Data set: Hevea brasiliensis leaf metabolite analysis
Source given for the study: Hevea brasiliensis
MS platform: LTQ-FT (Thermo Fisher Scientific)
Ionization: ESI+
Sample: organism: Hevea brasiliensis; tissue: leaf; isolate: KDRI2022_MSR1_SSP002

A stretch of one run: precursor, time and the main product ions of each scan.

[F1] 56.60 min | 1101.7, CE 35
665.3;100
647.4;26
1083.6;23
1043.3;19
485.3;16
486.3;10
607.4;9
891.6;6
339.3;5
988.6;5
892.4;5
372.2;3
391.3;3
970.4;3
357.2;3
834.4;2
536.3;2
632.4;2
598.3;2
745.2;2
514.3;2

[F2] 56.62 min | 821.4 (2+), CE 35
812.6;100
682.5;65
804.5;47
668.5;47
739.1;44
1226.5;39
1133.5;38
1169.4;29
1246.6;27
799.2;25
803.8;21
1227.6;21
648.4;19
1247.7;18
962.5;14
478.3;14
396.3;14
702.0;14
733.4;14
1170.5;13
673.7;13
690.9;13
730.2;13
1070.4;13
677.5;13
1134.6;12
583.3;12
676.8;12
1363.6;12
693.4;11
1141.4;11
747.6;10
791.6;10
660.1;10
734.0;10
724.8;9

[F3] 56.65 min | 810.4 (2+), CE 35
736.5;100
680.0;54
1164.5;21
722.5;14
787.9;13
665.8;12
1221.5;9
793.1;9
1065.5;8
1165.6;8
788.5;6
666.4;5
994.4;4
727.7;4
1222.6;4
308.2;3
1066.5;3
780.3;2

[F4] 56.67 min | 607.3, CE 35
395.2;100
363.2;10
396.3;10
575.3;3

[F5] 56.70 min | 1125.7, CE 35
1067.6;100
1066.6;40
1107.7;30
1106.6;7
996.6;7
1097.7;4
1039.6;3
995.6;3
1038.6;2

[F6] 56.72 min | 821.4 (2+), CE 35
813.0;100
682.3;53
804.6;50
668.6;48
739.2;46
812.4;40
1226.5;38
1246.6;32
1169.5;31
1133.5;27
683.1;26
677.1;26
725.0;23
1227.6;23
733.6;23
799.1;22
691.1;20
1170.5;19
478.3;19
803.8;18
648.5;17
1247.6;16
1070.4;14
1134.6;13
673.6;13
791.0;13
962.4;13
396.2;13
669.6;12
1059.5;11
747.5;11
701.8;11
577.4;10
730.2;10
726.0;10
680.4;9

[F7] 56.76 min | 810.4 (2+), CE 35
736.6;100
680.0;55
1164.5;16
722.6;16
666.0;15
787.9;11
1065.5;10
1221.5;9
1165.6;9
788.5;8
727.7;6
793.4;5
994.5;5
792.8;4
1222.5;4
1066.6;2
308.2;2
538.1;2

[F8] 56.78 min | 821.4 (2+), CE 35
812.7;100
682.5;70
668.5;53
804.2;50
1226.5;45
739.0;41
1169.5;35
1246.6;35
677.1;34
733.7;30
1133.6;28
799.3;28
1227.6;24
396.4;21
478.3;20
1247.5;20
1170.4;17
648.4;16
691.1;16
702.0;14
660.5;14
659.7;14
962.5;13
1134.7;13
813.5;12
1070.5;12
577.4;12
747.2;12
673.6;11
730.5;11
600.9;10
725.4;10
748.0;10
702.6;10
421.3;9
583.4;9

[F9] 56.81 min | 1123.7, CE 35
1065.6;100
1105.7;25
994.6;7
1037.6;4
1066.7;4
1095.6;4
863.5;2

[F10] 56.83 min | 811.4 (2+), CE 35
736.7;100
680.2;57
737.5;32
1165.6;18
788.6;16
666.2;15
722.8;14
681.1;13
1164.5;11
793.7;10
788.0;8
1222.6;7
1066.5;6
1166.6;5
1065.5;4
666.9;4
1221.5;4
801.8;4
727.8;4
995.5;4
723.5;4
994.4;3
728.4;2
802.5;2
1223.6;2
308.2;2
1067.4;2
792.8;2

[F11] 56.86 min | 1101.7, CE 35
665.4;100
1083.5;28
647.4;25
1043.4;18
485.3;14
607.2;11
664.8;9
486.3;7
339.2;6
892.4;6
891.4;6
988.5;5
514.3;4
970.2;3
632.3;3
745.3;3
372.3;3
536.3;2
391.3;2
311.5;2

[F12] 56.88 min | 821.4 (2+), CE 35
812.7;100
682.4;90
804.2;56
1226.5;51
677.0;42
1246.5;41
668.3;39
1169.5;38
1133.5;38
738.8;37
1227.5;30
725.2;26
478.2;25
799.5;24
1247.6;22
1170.5;21
733.4;20
1070.5;19
648.3;19
813.5;17
1134.5;17
396.4;16
734.0;15
962.5;15
690.9;14
669.1;14
739.4;14
798.9;12
421.4;12
660.1;12
770.9;11
804.9;11
673.8;11
577.4;11
583.4;11
747.2;10

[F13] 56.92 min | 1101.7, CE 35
665.3;100
1083.6;30
647.3;27
1043.4;23
485.3;18
891.4;10
607.3;8
486.2;8
892.5;6
339.3;6
970.4;5
632.3;4
504.3;4
1073.8;3
745.4;3
391.3;3
988.5;3
514.3;3
598.4;3
834.6;3
859.6;2
372.2;2

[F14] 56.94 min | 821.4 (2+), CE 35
812.8;100
682.2;77
804.2;76
1226.5;54
1246.6;54
1169.4;46
1133.5;46
668.3;44
669.0;41
733.6;41
738.8;40
683.0;34
799.3;32
1170.4;29
677.1;28
1227.5;28
478.3;25
739.5;24
724.8;23
805.0;22
690.9;20
396.3;20
962.5;20
1070.5;19
747.5;19
673.9;18
693.4;18
577.3;17
648.3;16
1134.5;16
1247.7;16
812.2;15
701.8;14
813.6;14
421.3;13
702.5;13

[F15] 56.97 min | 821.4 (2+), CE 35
812.7;100
682.6;75
804.1;53
738.9;39
668.4;39
1246.6;39
1226.5;38
1169.6;36
1133.6;35
733.5;32
725.1;25
799.1;23
478.3;22
648.5;20
1134.6;20
1227.5;19
962.6;19
676.9;19
702.0;19
1070.4;18
1247.7;17
1170.6;16
583.4;15
734.2;15
669.0;15
800.5;15
804.9;15
747.4;14
1363.6;14
577.3;12
673.5;12
680.4;12
1042.5;12
659.7;11
739.6;11
690.7;10

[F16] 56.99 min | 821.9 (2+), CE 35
812.7;100
682.6;61
668.6;54
804.6;50
1226.5;40
1246.6;38
813.6;38
739.0;38
1169.5;32
1133.5;30
677.2;30
478.3;24
1227.6;24
733.7;23
1247.7;23
690.7;22
1170.6;20
799.0;19
1134.6;18
702.1;18
396.2;15
791.5;15
725.5;15
648.4;15
747.6;15
803.8;15
724.8;14
680.4;13
693.6;13
962.5;11
805.4;11
577.5;11
1364.6;10
1141.5;10
673.6;10
1042.5;10
